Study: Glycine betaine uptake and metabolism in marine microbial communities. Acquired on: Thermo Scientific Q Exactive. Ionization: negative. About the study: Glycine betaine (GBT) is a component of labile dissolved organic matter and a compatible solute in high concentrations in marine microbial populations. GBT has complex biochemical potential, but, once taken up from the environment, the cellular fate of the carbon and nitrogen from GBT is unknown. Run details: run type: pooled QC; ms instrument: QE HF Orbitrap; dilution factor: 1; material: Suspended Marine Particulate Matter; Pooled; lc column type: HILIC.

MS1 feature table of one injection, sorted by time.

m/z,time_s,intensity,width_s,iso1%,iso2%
158.0074,81,4.8e5,195,-,-
162.9592,81,1.9e5,41,-,-
141.0004,81,1.9e5,31,-,-
92.0494,81,1.8e5,34,-,-
138.9095,81,1.1e5,20,-,-
214.0803,82,2.0e5,19,-,-
256.2364,83,3.3e5,157,-,-
158.1260,83,8.2e4,9,-,-
227.8814,84,2.1e5,23,-,-
118.0399,85,7.6e5,7,-,-
225.0891,85,1.9e5,15,-,-
133.0397,85,1.8e5,17,-,-
183.0668,85,1.8e5,6,-,-
105.0446,86,8.6e5,8,-,-
131.0353,86,8.0e5,7,-,-
144.0558,86,3.3e5,38,-,-
102.0549,86,1.7e5,44,-,-
136.0506,87,8.6e5,6,-,-
147.0667,87,8.3e5,5,-,-
148.0507,87,8.0e5,7,-,-
150.0663,87,7.8e5,4,-,-
68.0129,87,7.8e5,8,-,-
157.0511,87,7.8e5,14,-,-
159.0668,87,7.5e5,7,-,-
171.0668,87,7.3e5,8,-,-
186.0779,87,7.1e5,5,-,-
123.0553,87,7.0e5,7,-,-
122.0348,87,6.8e5,5,-,-
111.0552,87,6.8e5,7,-,-
162.0664,87,6.4e5,5,-,-
82.0286,87,5.7e5,8,-,-
107.0239,87,5.7e5,5,-,-
110.0348,87,5.4e5,7,-,-
177.0774,87,5.2e5,7,-,-
138.0663,87,5.2e5,4,-,-
95.0239,87,5.1e5,5,-,-
108.0191,87,4.8e5,7,-,-
175.0618,87,4.8e5,7,-,-
149.0459,87,4.3e5,7,-,-
172.0621,87,3.9e5,7,-,-
134.0714,87,3.5e5,4,-,-
162.0777,87,3.5e5,11,-,-
108.0555,87,3.3e5,7,-,-
99.0188,87,3.3e5,11,-,-
146.0714,87,3.1e5,10,-,-
185.0825,87,3.1e5,9,-,-
202.0730,87,3.0e5,7,-,-
189.0775,87,3.0e5,8,-,-
93.0082,87,2.9e5,5,-,-
121.0396,87,2.9e5,6,-,-
213.0884,87,2.5e5,9,-,-
184.0621,87,2.4e5,7,-,-
161.0825,87,2.3e5,31,-,-
216.0886,87,2.1e5,10,-,-
146.0350,87,2.1e5,5,-,-
200.0937,87,2.1e5,7,-,-
135.0554,87,1.9e5,15,-,-
239.1060,87,1.6e5,19,-,-
164.0821,87,1.6e5,10,-,-
111.0188,87,1.5e5,9,-,-
325.1847,87,1.4e5,14,-,-
96.0080,87,1.2e5,8,-,-
90.0085,89,5.2e5,8,-,-
72.9919,89,1.1e5,10,-,-
60.8695,90,7.7e5,18,-,-
154.0865,90,1.7e5,36,-,-
89.0232,90,1.1e5,10,-,-
336.3273,90,1.1e5,17,-,-
284.2678,92,3.8e5,117,-,-
188.9388,92,1.6e5,34,-,-
78.9176,93,9.8e4,15,-,-
61.0021,94,7.0e5,7,-,-
122.9664,94,1.0e5,20,-,-
227.8762,95,2.2e5,27,-,-
178.9022,95,1.3e5,11,-,-
238.1279,95,9.6e4,9,-,-
115.0390,96,1.4e5,12,-,-
96.9686,97,1.2e5,12,-,-
65.0133,98,6.8e5,4,-,-
61.0270,98,3.5e5,27,-,-
137.0346,98,1.4e5,7,-,-
317.1396,99,3.6e5,6,-,-
228.9318,100,1.9e5,43,-,-
146.9650,100,1.2e5,22,-,-
130.0400,101,8.5e5,4,-,-
265.1480,101,5.1e5,6,-,-
90.0086,101,3.8e5,7,-,-
311.1688,101,3.2e5,9,-,-
144.9638,101,3.2e5,5,-,-
162.0665,101,2.5e5,13,-,-
172.0622,101,2.2e5,8,-,-
93.0083,101,2.2e5,7,-,-
146.0714,101,2.0e5,20,-,-
119.0604,101,2.0e5,8,-,-
297.1532,101,1.8e5,12,-,-
190.0730,101,1.4e5,7,-,-
325.1845,101,1.4e5,30,-,-
61.0359,102,3.1e5,52,-,-
239.0673,102,1.5e5,6,-,-
253.0832,102,1.1e5,8,-,-
209.0671,103,1.5e5,7,-,-
121.0508,104,8.2e5,5,-,-
136.0506,104,7.5e5,4,-,-
148.0507,104,7.0e5,4,-,-
163.0617,104,6.7e5,20,-,-
150.0664,104,6.1e5,8,-,-
123.0553,104,5.8e5,5,-,-
147.0667,104,5.7e5,7,-,-
186.0779,104,5.6e5,4,-,-
111.0552,104,5.2e5,10,-,-
110.0348,104,4.7e5,5,-,-
251.0958,104,3.7e5,5,-,-
149.0459,104,2.9e5,8,-,-
161.0824,104,2.8e5,8,-,-
134.0713,104,2.6e5,3,-,-
116.0243,104,2.5e5,8,-,-
187.0619,104,2.3e5,8,-,-
214.0797,104,2.2e5,6,-,-
162.0777,104,1.9e5,8,-,-
225.0892,104,1.9e5,10,-,-
174.0778,104,1.8e5,7,-,-
202.0731,104,1.6e5,19,-,-
201.0777,104,1.2e5,8,-,-
191.0933,104,1.2e5,8,-,-
120.0556,105,8.1e5,10,-,-
65.9972,105,2.2e5,11,-,-
137.9395,105,1.3e5,28,-,-
61.0165,106,8.3e5,8,-,-
239.1288,106,2.4e5,4,-,-
128.0343,106,9.3e4,8,-,-
92.0494,107,1.5e5,21,-,-
118.9915,108,6.7e5,4,-,-
247.1703,108,6.1e5,6,-,-
227.2014,108,3.4e5,9,-,-
141.0004,108,1.3e5,19,-,-
241.1445,108,1.2e5,8,-,-
236.1052,109,2.7e5,10,-,-
60.9784,109,2.1e5,10,-,-
229.1444,109,2.0e5,18,-,-
96.9763,109,9.1e4,9,-,-
60.8695,110,7.3e5,9,-,-
165.9783,110,4.7e5,8,-,-
221.1544,110,2.6e5,7,-,-
213.1856,110,1.3e5,5,-,-
201.1491,111,2.9e5,7,-,-
187.0620,111,1.7e5,8,-,-
289.1809,111,1.7e5,5,-,-
239.1399,111,1.4e5,30,-,-
82.0286,111,5.0e5,6,-,-
114.0185,111,2.2e5,11,-,-
108.0555,111,1.8e5,14,-,-
333.2077,111,1.4e5,11,-,-
128.0089,111,8.4e4,5,-,-
187.1333,112,6.5e5,6,-,-
227.8707,112,2.0e5,19,-,-
305.1760,112,1.5e5,4,-,-
138.0187,112,1.4e5,66,-,-
185.1541,113,5.8e5,7,-,-
61.0028,113,5.1e5,10,-,-
401.0880,113,2.0e5,4,-,-
209.1544,114,2.4e5,10,-,-
119.0603,114,1.3e5,8,-,-
228.9319,114,1.2e5,14,-,-
61.0173,115,5.9e5,12,-,-
121.0508,115,5.8e5,4,-,-
133.0509,115,4.9e5,5,-,-
159.0667,115,4.8e5,22,-,-
253.1448,115,3.2e5,8,-,-
185.0825,115,2.3e5,19,-,-
144.0557,115,2.1e5,8,-,-
149.0459,115,2.1e5,8,-,-
217.1441,115,2.0e5,9,-,-
172.0621,115,1.9e5,8,-,-
72.9919,115,1.2e5,14,-,-
177.0774,117,3.5e5,8,-,-
97.0395,117,2.4e5,11,-,-
239.0596,118,2.1e5,5,-,-
336.3276,118,1.4e5,21,-,-
177.0914,119,2.4e5,10,-,-
211.1336,119,2.0e5,9,-,-
221.0815,119,1.7e5,7,-,-
231.9741,120,6.0e5,9,-,-
80.0105,120,1.7e5,40,-,-
213.1493,120,1.5e5,13,-,-
157.0116,121,1.1e5,22,-,-
159.1018,122,6.8e5,7,-,-
141.0004,122,2.6e5,12,-,-
227.1288,122,2.3e5,9,-,-
188.0959,122,1.5e5,5,-,-
251.1288,122,1.0e5,4,-,-
201.1128,123,2.4e5,18,-,-
560.8760,123,1.6e5,15,-,-
131.0353,124,8.6e5,5,-,-
130.0401,124,7.7e5,7,-,-
118.0400,124,7.2e5,13,-,-
157.0511,124,6.8e5,5,-,-
121.0508,124,6.5e5,7,-,-
134.0350,124,5.4e5,10,-,-
148.0507,124,5.1e5,9,-,-
144.0557,124,4.9e5,6,-,-
198.0781,124,3.6e5,6,-,-
175.0619,124,3.5e5,13,-,-
146.0715,124,3.3e5,7,-,-
172.0622,124,3.1e5,14,-,-
162.0664,124,3.0e5,14,-,-
149.0460,124,2.9e5,16,-,-
200.0938,124,1.9e5,7,-,-
239.1060,124,1.6e5,28,-,-
199.1335,124,1.3e5,16,-,-
111.0188,124,1.1e5,15,-,-
112.9845,125,6.2e5,8,-,-
185.0272,125,2.4e5,8,-,-
163.0757,125,1.3e5,5,-,-
60.9798,127,4.3e5,10,-,-
202.0732,127,1.6e5,11,-,-
141.0911,127,1.6e5,16,-,-
81.0446,127,4.5e5,10,-,-
215.1649,127,2.5e5,10,-,-
351.2179,127,2.1e5,11,-,-
161.0460,127,1.8e5,13,-,-
96.9686,127,9.3e4,6,-,-
199.0610,128,1.9e5,7,-,-
61.0012,129,6.9e5,10,-,-
110.0348,129,3.0e5,21,-,-
122.0349,129,3.0e5,25,-,-
66.0085,129,2.7e5,12,-,-
74.0235,129,2.1e5,17,-,-
108.0192,129,1.9e5,13,-,-
97.0396,129,1.8e5,17,-,-
227.8626,129,1.5e5,9,-,-
155.0705,129,1.4e5,13,-,-
84.0191,129,1.4e5,10,-,-
189.1127,129,1.2e5,9,-,-
281.2488,129,1.1e5,21,-,-
199.0065,130,3.3e5,6,-,-
185.1177,130,3.0e5,8,-,-
196.0972,130,1.5e5,6,-,-
72.9919,130,1.3e5,8,-,-
325.1845,130,1.1e5,12,-,-
171.0668,132,4.7e5,10,-,-
137.0234,132,3.2e5,6,-,-
134.0714,132,2.0e5,16,-,-
189.0776,132,1.8e5,7,-,-
112.9361,132,1.7e5,9,-,-
90.0086,132,1.5e5,7,-,-
116.0244,132,1.2e5,10,-,-
180.0330,133,3.0e5,6,-,-
61.0043,133,2.6e5,10,-,-
227.8666,133,2.2e5,30,-,-
63.9994,133,1.7e5,6,-,-
65.0133,134,8.2e5,5,-,-
165.9783,134,3.9e5,9,-,-
201.1492,134,3.4e5,8,-,-
200.0018,134,2.2e5,10,-,-
102.0549,134,1.3e5,5,-,-
127.0754,134,1.2e5,12,-,-
239.1064,134,8.3e4,6,-,-
92.0242,135,7.5e5,17,-,-
138.0662,135,3.3e5,5,-,-
171.0114,135,3.0e5,8,-,-
179.0344,135,2.6e5,6,-,-
162.0777,135,2.5e5,6,-,-
108.0556,135,1.9e5,18,-,-
560.8757,135,1.4e5,27,-,-
129.0547,136,2.9e5,6,-,-
193.0501,136,2.8e5,14,-,-
175.0970,136,2.5e5,14,-,-
245.1395,137,3.2e5,6,-,-
114.9351,138,7.7e5,157,-,-
242.1761,138,4.1e5,6,-,-
171.1019,139,8.0e5,18,-,-
115.0390,139,1.2e5,20,-,-
99.0076,139,1.0e5,5,-,-
149.0598,139,4.4e5,6,-,-
139.0060,139,4.3e5,8,-,-
154.0865,139,3.0e5,6,-,-
138.0187,139,1.8e5,27,-,-
383.0958,139,1.8e5,4,-,-
118.9258,140,1.5e5,12,-,-
100.9844,141,2.8e5,20,-,-
199.0971,142,2.4e5,6,-,-
123.9010,142,1.2e5,14,-,-
120.0556,143,5.5e5,17,-,-
171.0667,143,3.9e5,9,-,-
130.0400,143,3.6e5,10,-,-
96.0079,143,1.5e5,21,-,-
145.0509,144,6.4e5,7,-,-
121.0508,144,5.8e5,6,-,-
124.0505,144,3.2e5,12,-,-
187.0613,144,1.3e5,5,-,-
170.0815,145,5.2e5,6,-,-
183.1021,145,3.1e5,7,-,-
187.1333,145,2.9e5,7,-,-
369.2131,145,1.4e5,6,-,-
87.0188,145,8.5e4,5,-,-
93.0334,146,7.9e5,27,-,-
169.0079,146,2.7e5,6,-,-
228.1603,146,1.5e5,4,-,-
325.1864,147,2.9e5,6,-,-
61.0173,148,7.6e5,9,-,-
227.2014,148,1.6e5,35,-,-
239.1400,148,1.4e5,29,-,-
149.0759,148,1.3e5,10,-,-
185.1176,148,1.1e5,9,-,-
161.0459,148,9.7e4,14,-,-
122.9664,148,9.1e4,8,-,-
61.0015,149,9.0e5,6,-,-
135.0441,149,3.9e5,6,-,-
227.8615,149,2.1e5,16,-,-
117.0182,149,1.4e5,18,-,-
119.9936,149,1.4e5,5,-,-
100.0028,149,1.0e5,5,-,-
281.1608,150,2.7e5,5,-,-
154.9978,150,1.5e5,6,-,-
311.1691,150,1.5e5,15,-,-
228.9317,150,1.4e5,13,-,-
61.0044,152,2.1e5,21,-,-
156.9957,153,1.8e5,5,-,-
237.1343,153,1.5e5,8,-,-
145.0510,154,7.0e5,6,-,-
130.0400,154,6.7e5,6,-,-
105.0446,154,5.1e5,6,-,-
131.0353,154,5.1e5,6,-,-
171.0668,154,5.1e5,7,-,-
90.0085,154,4.2e5,6,-,-
157.0510,154,4.2e5,7,-,-
118.0400,154,4.0e5,6,-,-
159.0667,154,3.5e5,6,-,-
173.0817,154,2.8e5,11,-,-
144.0557,154,2.8e5,6,-,-
162.0664,154,2.6e5,6,-,-
146.0715,154,2.5e5,15,-,-
60.9572,154,2.4e5,15,-,-
89.0133,154,2.0e5,7,-,-
202.0730,154,1.5e5,9,-,-
336.3277,154,1.4e5,10,-,-
165.0774,154,1.2e5,6,-,-
119.0603,154,9.8e4,6,-,-
68.0130,155,6.1e5,6,-,-
133.0509,155,6.1e5,5,-,-
136.0506,155,5.9e5,4,-,-
81.0446,155,5.8e5,4,-,-
163.0617,155,5.5e5,4,-,-
150.0664,155,5.1e5,4,-,-
82.0286,155,5.1e5,9,-,-
148.0507,155,5.0e5,4,-,-
177.0774,155,4.5e5,5,-,-
122.0348,155,4.5e5,5,-,-
123.0553,155,4.5e5,16,-,-
186.0779,155,3.8e5,15,-,-
95.0239,155,3.6e5,6,-,-
111.0552,155,3.4e5,14,-,-
108.0555,155,2.9e5,6,-,-
147.0667,155,2.8e5,15,-,-
96.0555,155,2.4e5,21,-,-
97.0395,155,2.4e5,6,-,-
189.0775,155,2.3e5,7,-,-
108.0192,155,2.3e5,7,-,-
175.0619,155,2.2e5,9,-,-
162.0776,155,2.1e5,8,-,-
165.0401,155,1.6e5,7,-,-
137.0347,155,1.5e5,14,-,-
125.0346,155,1.4e5,7,-,-
118.9258,155,8.3e4,8,-,-
190.0728,156,8.0e4,6,-,-
149.0000,157,3.1e5,6,-,-
87.0076,157,1.2e5,5,-,-
169.0862,158,2.3e5,7,-,-
214.1445,159,1.6e5,6,-,-
88.0392,159,1.4e5,9,-,-
128.0090,159,9.7e4,5,-,-
237.1242,160,7.6e5,8,-,-
135.0910,160,3.4e5,5,-,-
577.3279,161,7.9e5,5,30,-
132.0557,161,7.7e5,4,-,-
569.2647,161,5.5e5,8,40,-
105.0446,161,4.1e5,4,-,-
487.3060,161,4.0e5,4,-,-
61.0038,161,2.4e5,16,-,-
185.0816,161,2.2e5,10,-,-
201.1127,161,2.0e5,5,-,-
161.0815,161,1.5e5,10,-,-
312.1707,161,6.1e5,4,-,-
143.0705,161,5.9e5,4,-,-
129.0547,161,5.8e5,4,-,-
128.0832,161,5.3e5,6,-,-
140.0094,161,4.9e5,4,-,-
117.0546,161,4.8e5,4,-,-
157.0861,161,4.3e5,4,-,-
187.0970,161,3.8e5,5,-,-
145.0860,161,3.2e5,3,-,-
486.9224,161,2.9e5,4,-,-
201.1240,161,2.2e5,4,-,-
155.0706,161,1.8e5,6,-,-
127.0753,161,1.6e5,4,-,-
151.0393,161,1.5e5,9,-,-
243.1600,162,5.5e5,5,-,-
226.1576,162,1.6e5,4,-,-
102.0549,162,1.5e5,38,-,-
186.1129,163,2.6e5,5,-,-
